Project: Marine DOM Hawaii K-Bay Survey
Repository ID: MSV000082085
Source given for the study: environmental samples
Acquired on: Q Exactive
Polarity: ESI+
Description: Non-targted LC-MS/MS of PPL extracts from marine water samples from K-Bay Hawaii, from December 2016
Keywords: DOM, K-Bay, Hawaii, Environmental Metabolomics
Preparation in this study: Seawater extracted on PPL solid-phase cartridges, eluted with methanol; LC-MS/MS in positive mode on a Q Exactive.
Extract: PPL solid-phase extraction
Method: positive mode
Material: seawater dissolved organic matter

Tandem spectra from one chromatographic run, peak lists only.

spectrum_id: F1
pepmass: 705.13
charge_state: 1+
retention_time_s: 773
productMz: [87.044, 90.977, 129.988, 158.964, 160.968, 226.952, 228.957, 265.962, 327.080, 330.374, 383.141, 439.205, 495.268, 551.329, 607.388, 663.458, 705.132]
relInt: [2, 6, 1, 6, 1, 8, 4, 1, 1, 1, 1, 5, 6, 4, 4, 2, 100]

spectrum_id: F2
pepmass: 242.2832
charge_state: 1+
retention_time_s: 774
productMz: [85.101, 90.977, 106.951, 107.967, 175.034, 175.954, 242.284]
relInt: [17, 12, 10, 37, 2, 1, 100]

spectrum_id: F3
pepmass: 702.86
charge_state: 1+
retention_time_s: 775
productMz: [87.044, 90.977, 158.964, 226.952, 227.955, 294.938, 362.927, 430.914]
relInt: [7, 40, 54, 100, 4, 5, 20, 4]

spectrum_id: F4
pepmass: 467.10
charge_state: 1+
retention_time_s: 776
productMz: [84.102, 89.060, 90.977, 133.086, 258.770, 311.270, 359.336, 375.215, 385.179, 467.102]
relInt: [2, 8, 3, 3, 2, 2, 2, 2, 4, 100]

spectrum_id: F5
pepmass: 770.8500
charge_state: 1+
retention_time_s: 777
productMz: [90.977, 158.964, 226.952, 227.955, 294.939, 362.927, 430.914]
relInt: [36, 48, 100, 4, 4, 22, 11]

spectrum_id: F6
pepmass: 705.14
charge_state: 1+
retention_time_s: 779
productMz: [87.044, 90.977, 129.987, 158.965, 226.951, 227.955, 228.956, 265.962, 300.203, 334.240, 362.838, 629.958, 705.134]
relInt: [23, 75, 22, 58, 100, 12, 21, 14, 10, 10, 9, 12, 80]

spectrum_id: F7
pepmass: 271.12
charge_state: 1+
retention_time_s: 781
productMz: [76.001, 90.977, 91.923, 124.088, 128.138, 135.003, 136.006, 148.087, 149.071, 162.998, 178.213, 178.808, 189.114, 225.111, 230.140, 231.123, 247.094, 254.248]
relInt: [3, 3, 3, 4, 3, 93, 4, 13, 5, 21, 4, 3, 5, 13, 100, 35, 4, 17]

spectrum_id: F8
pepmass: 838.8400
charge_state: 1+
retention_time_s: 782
productMz: [87.044, 90.977, 158.964, 226.952, 227.955, 294.939, 362.927, 430.914, 431.918]
relInt: [2, 29, 44, 100, 4, 5, 27, 19, 2]

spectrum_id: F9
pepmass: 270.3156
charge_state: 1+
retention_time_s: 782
productMz: [85.101, 90.977, 91.927, 92.981, 124.087, 135.003, 148.087, 184.889, 189.114, 213.113, 225.110, 254.141, 270.315]
relInt: [1, 1, 1, 1, 4, 39, 3, 5, 1, 1, 2, 2, 100]

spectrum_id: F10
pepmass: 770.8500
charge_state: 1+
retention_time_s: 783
productMz: [90.977, 158.964, 195.003, 218.920, 226.952, 227.955, 294.939, 362.927, 430.915]
relInt: [47, 59, 12, 5, 100, 4, 3, 19, 9]

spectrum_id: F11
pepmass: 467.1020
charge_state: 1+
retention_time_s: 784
productMz: [80.948, 90.977, 358.151, 385.178, 386.183, 399.193, 467.102]
relInt: [3, 8, 3, 6, 2, 2, 100]

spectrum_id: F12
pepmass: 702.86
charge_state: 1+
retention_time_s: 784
productMz: [90.977, 158.964, 226.952, 227.955, 294.938, 362.926, 430.914]
relInt: [38, 50, 100, 4, 5, 20, 5]

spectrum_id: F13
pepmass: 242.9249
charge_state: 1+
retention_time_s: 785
productMz: [90.977, 100.112, 106.951, 107.967, 128.144, 131.974, 133.975, 138.993, 159.969, 162.103, 171.186, 174.938, 177.979, 185.107, 186.103, 202.004, 203.093, 203.129, 220.014, 221.016, 221.035, 226.217, 227.130, 230.010]
relInt: [48, 12, 100, 8, 2, 2, 3, 6, 4, 7, 3, 7, 5, 3, 3, 15, 6, 5, 33, 10, 4, 5, 2, 3]

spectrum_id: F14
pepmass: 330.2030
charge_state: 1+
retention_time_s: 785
productMz: [83.061, 90.977, 124.087, 125.071, 125.091, 148.087, 165.114, 166.098, 166.117, 167.101, 182.889, 189.114, 198.883, 199.891, 200.900, 204.873, 207.124, 208.128, 208.867, 217.902, 220.935, 222.884, 226.878, 230.140, 231.124, 240.894, 244.889, 248.862, 262.899, 265.876, 266.873, 283.886, 284.883, 289.889, 307.899]
relInt: [9, 7, 77, 6, 5, 15, 66, 23, 7, 2, 12, 3, 3, 8, 3, 19, 100, 15, 2, 7, 5, 10, 44, 6, 3, 5, 52, 4, 6, 5, 92, 3, 73, 6, 4]

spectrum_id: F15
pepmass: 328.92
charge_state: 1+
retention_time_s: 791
productMz: [84.960, 90.977, 98.984, 124.087, 143.882, 148.087, 165.114, 166.097, 206.140, 207.124, 208.883, 219.898, 220.906, 220.934, 226.894, 227.895, 230.141, 236.878, 237.908, 246.861, 247.893, 254.889, 255.919, 260.923, 264.873, 265.875, 265.903, 282.883, 283.885, 283.915, 287.888, 288.919]
relInt: [12, 5, 6, 27, 3, 11, 19, 7, 4, 27, 41, 8, 6, 4, 60, 5, 4, 28, 61, 5, 4, 27, 11, 3, 100, 11, 45, 48, 6, 3, 5, 2]

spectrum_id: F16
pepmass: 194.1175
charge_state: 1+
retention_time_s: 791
productMz: [84.960, 102.970, 107.049, 108.961, 109.959, 111.968, 112.967, 113.964, 120.981, 125.964, 125.986, 129.979, 130.017, 130.966, 130.977, 131.975, 135.044, 136.047, 141.959, 141.971, 142.978, 143.997, 147.967, 148.977, 153.948, 155.975, 159.969, 170.972, 171.959, 194.118]
relInt: [15, 3, 5, 2, 11, 10, 5, 6, 1, 2, 2, 5, 2, 2, 2, 2, 59, 6, 6, 3, 3, 4, 2, 4, 3, 1, 7, 5, 2, 100]

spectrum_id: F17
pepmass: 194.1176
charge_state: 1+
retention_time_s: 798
productMz: [82.933, 84.960, 102.970, 107.049, 109.959, 111.968, 112.967, 113.964, 118.954, 125.964, 129.979, 130.017, 130.966, 131.974, 135.044, 136.048, 141.959, 141.970, 142.978, 143.997, 147.967, 148.977, 153.027, 153.949, 156.958, 159.970, 170.973, 171.038, 176.972, 194.118]
relInt: [3, 7, 1, 4, 7, 8, 2, 3, 2, 1, 4, 2, 2, 1, 61, 6, 3, 6, 5, 2, 2, 2, 2, 2, 1, 4, 11, 2, 2, 100]

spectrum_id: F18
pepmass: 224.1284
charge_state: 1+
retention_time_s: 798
productMz: [90.948, 93.070, 97.969, 101.950, 113.964, 114.948, 114.966, 121.065, 124.087, 125.071, 131.974, 132.959, 137.964, 141.959, 142.961, 154.991, 155.975, 156.982, 159.947, 159.969, 160.972, 160.987, 165.055, 174.993, 177.956, 177.980, 178.957, 182.903, 182.985, 200.972, 201.973, 224.128]
relInt: [5, 7, 3, 2, 100, 3, 2, 4, 3, 7, 35, 4, 4, 73, 5, 2, 26, 7, 2, 76, 5, 2, 8, 4, 15, 2, 2, 3, 6, 19, 4, 23]

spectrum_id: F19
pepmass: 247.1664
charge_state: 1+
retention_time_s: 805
productMz: [84.960, 124.087, 125.090, 148.087, 161.892, 179.903, 183.923, 201.943, 206.948, 223.920, 224.927, 224.960, 237.909]
relInt: [10, 100, 9, 3, 2, 2, 2, 8, 8, 9, 45, 11, 23]

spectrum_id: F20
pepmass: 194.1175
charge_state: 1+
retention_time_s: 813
productMz: [82.934, 107.049, 109.959, 128.951, 135.044, 136.048, 141.971, 142.979, 170.973, 176.972, 194.118]
relInt: [4, 6, 2, 2, 59, 6, 6, 5, 11, 4, 100]

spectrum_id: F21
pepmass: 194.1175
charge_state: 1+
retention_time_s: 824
productMz: [82.934, 107.049, 109.959, 135.044, 136.047, 141.970, 142.978, 147.957, 156.957, 163.040, 170.973, 171.037, 176.972, 194.118]
relInt: [3, 5, 3, 58, 7, 8, 6, 1, 1, 1, 14, 1, 4, 100]

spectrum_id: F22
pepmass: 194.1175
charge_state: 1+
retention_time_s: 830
productMz: [82.933, 107.049, 107.086, 128.951, 135.044, 136.047, 141.971, 142.978, 146.962, 147.957, 149.060, 153.091, 156.958, 170.973, 176.972, 194.118]
relInt: [6, 4, 2, 3, 56, 6, 11, 10, 1, 2, 1, 1, 1, 17, 5, 100]

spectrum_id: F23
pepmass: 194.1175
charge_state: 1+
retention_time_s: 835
productMz: [82.933, 95.049, 107.049, 109.959, 128.951, 133.086, 135.044, 136.048, 141.971, 142.978, 149.060, 149.096, 156.958, 170.973, 176.972, 194.118]
relInt: [2, 2, 5, 4, 5, 1, 60, 7, 11, 9, 4, 2, 2, 24, 6, 100]

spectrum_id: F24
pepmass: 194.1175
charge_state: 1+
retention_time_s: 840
productMz: [82.933, 89.060, 107.049, 107.086, 109.958, 128.951, 135.044, 136.048, 141.970, 142.978, 147.957, 156.958, 163.039, 170.973, 176.972, 194.118]
relInt: [4, 2, 4, 2, 2, 2, 63, 5, 12, 8, 3, 1, 2, 21, 4, 100]

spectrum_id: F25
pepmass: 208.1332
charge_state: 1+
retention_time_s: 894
productMz: [84.960, 102.970, 107.049, 120.981, 125.986, 143.997, 149.060, 150.064, 162.008, 174.985, 184.969, 185.928, 185.969, 186.935, 203.938, 208.133]
relInt: [100, 19, 6, 7, 16, 44, 45, 7, 2, 24, 83, 15, 3, 2, 51, 39]

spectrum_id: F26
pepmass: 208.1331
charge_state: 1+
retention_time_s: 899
productMz: [84.960, 102.970, 107.049, 120.981, 125.986, 143.997, 149.060, 150.063, 174.985, 184.969, 185.928, 185.970, 203.938, 208.133]
relInt: [100, 19, 7, 5, 15, 31, 72, 9, 19, 71, 12, 7, 32, 40]
